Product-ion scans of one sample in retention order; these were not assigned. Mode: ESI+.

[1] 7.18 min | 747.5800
BEGIN PEAKS
157.015[2]
172.904[2]
195.003[20]
196.005[3]
218.038[2]
234.041[2]
242.765[2]
253.063[3]
395.439[3]
513.594[2]
523.321[5]
635.450[18]
747.575[100]
END PEAKS

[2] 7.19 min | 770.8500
BEGIN PEAKS
90.977[29]
158.964[49]
226.952[100]
241.071[3]
294.939[4]
362.927[17]
430.913[10]
744.435[2]
END PEAKS

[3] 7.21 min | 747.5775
BEGIN PEAKS
106.880[1]
195.002[15]
196.007[3]
347.365[2]
397.819[2]
421.718[2]
523.327[6]
526.128[2]
635.451[17]
747.576[100]
END PEAKS

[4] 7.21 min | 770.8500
BEGIN PEAKS
90.977[34]
158.964[57]
226.952[100]
241.071[4]
294.937[2]
362.926[22]
430.913[4]
END PEAKS

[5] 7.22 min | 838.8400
BEGIN PEAKS
90.977[32]
158.964[44]
226.952[100]
226.974[4]
362.927[28]
378.057[3]
430.915[18]
639.159[2]
END PEAKS

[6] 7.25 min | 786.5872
BEGIN PEAKS
304.847[3]
547.642[3]
562.332[11]
674.459[15]
786.584[100]
END PEAKS

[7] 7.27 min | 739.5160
BEGIN PEAKS
95.975[6]
198.974[100]
243.156[7]
259.112[7]
396.379[7]
483.294[36]
497.308[10]
536.182[7]
596.480[7]
END PEAKS

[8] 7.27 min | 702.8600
BEGIN PEAKS
90.977[32]
158.964[50]
226.952[100]
294.938[4]
362.927[22]
430.915[6]
END PEAKS

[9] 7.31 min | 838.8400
BEGIN PEAKS
90.977[27]
158.964[45]
226.952[100]
294.938[4]
362.926[21]
430.915[18]
END PEAKS

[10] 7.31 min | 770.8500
BEGIN PEAKS
90.977[36]
158.964[51]
226.952[100]
294.937[3]
362.927[26]
430.914[10]
END PEAKS

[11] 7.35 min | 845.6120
BEGIN PEAKS
76.063[2]
82.980[2]
187.076[5]
189.091[11]
205.086[5]
207.102[11]
217.086[5]
233.082[23]
235.096[3]
251.092[12]
261.076[17]
279.086[34]
297.096[29]
443.890[3]
561.337[4]
624.877[3]
667.316[3]
673.470[5]
785.590[15]
845.611[100]
END PEAKS

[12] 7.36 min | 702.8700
BEGIN PEAKS
90.977[34]
158.964[57]
226.952[100]
294.939[3]
362.926[18]
430.913[3]
END PEAKS

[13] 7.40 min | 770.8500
BEGIN PEAKS
90.977[35]
158.964[56]
226.952[100]
294.939[2]
362.927[18]
430.916[11]
END PEAKS

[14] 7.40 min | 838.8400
BEGIN PEAKS
90.977[19]
158.964[40]
226.952[100]
294.939[2]
362.927[27]
430.915[15]
498.899[2]
695.370[2]
END PEAKS

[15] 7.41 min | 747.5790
BEGIN PEAKS
195.004[25]
290.276[3]
572.243[3]
635.455[17]
684.957[3]
747.575[100]
END PEAKS

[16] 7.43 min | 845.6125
BEGIN PEAKS
78.991[2]
147.081[3]
159.082[3]
187.076[6]
205.086[16]
215.070[3]
217.086[3]
223.095[3]
233.081[38]
235.097[4]
251.092[26]
261.075[27]
268.254[3]
279.086[61]
297.097[52]
417.298[4]
499.401[3]
561.344[4]
673.467[5]
785.586[11]
845.612[100]
END PEAKS

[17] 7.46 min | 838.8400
BEGIN PEAKS
90.977[21]
158.964[38]
226.952[100]
294.939[3]
362.927[20]
430.914[17]
END PEAKS

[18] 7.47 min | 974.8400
BEGIN PEAKS
90.977[19]
102.976[3]
156.147[3]
158.965[33]
226.952[100]
239.100[3]
362.926[26]
430.914[27]
498.444[3]
498.900[3]
647.647[3]
848.965[3]
881.439[4]
END PEAKS

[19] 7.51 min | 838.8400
BEGIN PEAKS
90.977[26]
158.964[53]
226.952[100]
294.939[3]
362.927[27]
430.914[19]
END PEAKS

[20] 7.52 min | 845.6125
BEGIN PEAKS
76.972[4]
187.076[5]
205.086[5]
233.081[23]
251.092[18]
261.075[6]
279.086[36]
297.097[38]
372.118[5]
379.285[4]
475.400[4]
845.612[100]
END PEAKS

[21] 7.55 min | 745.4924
BEGIN PEAKS
95.086[5]
176.992[5]
195.003[100]
551.506[10]
END PEAKS

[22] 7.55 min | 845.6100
BEGIN PEAKS
116.970[5]
125.144[5]
187.076[7]
189.092[5]
205.086[9]
233.081[32]
243.088[6]
243.120[6]
251.091[27]
261.075[23]
279.085[51]
296.728[6]
297.097[59]
845.610[100]
END PEAKS

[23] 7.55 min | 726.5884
BEGIN PEAKS
163.075[8]
181.050[18]
181.086[2]
207.066[2]
209.081[10]
235.061[7]
253.071[34]
309.132[5]
327.144[3]
685.437[100]
END PEAKS

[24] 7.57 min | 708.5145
BEGIN PEAKS
327.078[18]
383.141[34]
439.204[69]
495.266[100]
551.329[44]
607.393[37]
663.454[24]
END PEAKS

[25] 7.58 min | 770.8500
BEGIN PEAKS
90.977[29]
158.964[50]
226.952[100]
294.938[6]
362.928[27]
430.914[10]
END PEAKS

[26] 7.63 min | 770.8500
BEGIN PEAKS
90.977[31]
158.964[51]
226.952[100]
362.927[19]
430.915[11]
END PEAKS

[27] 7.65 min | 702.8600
BEGIN PEAKS
90.977[32]
158.964[49]
226.952[100]
275.042[2]
294.938[3]
362.927[23]
430.913[8]
END PEAKS

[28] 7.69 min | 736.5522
BEGIN PEAKS
115.962[2]
124.938[35]
142.948[4]
167.980[100]
176.993[9]
181.996[19]
185.991[29]
226.023[9]
287.196[12]
293.003[2]
315.228[13]
372.302[2]
401.208[49]
423.188[27]
429.235[16]
451.220[12]
466.230[30]
494.265[10]
495.269[2]
520.441[21]
521.443[2]
679.437[3]
693.447[11]
END PEAKS

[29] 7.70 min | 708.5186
BEGIN PEAKS
124.938[10]
167.980[31]
176.993[4]
185.991[8]
287.195[7]
327.077[10]
383.142[29]
401.207[20]
423.188[7]
439.204[50]
466.231[13]
495.267[100]
551.330[52]
607.393[64]
663.455[41]
665.418[3]
END PEAKS

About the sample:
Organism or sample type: Bacillus subtilis
Mass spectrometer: Q Exactive
Strain: NCBI 3610
Genotype: wild type
Material: whole cells
Medium: LB
Data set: Bacilus subtilis fungus interaction II
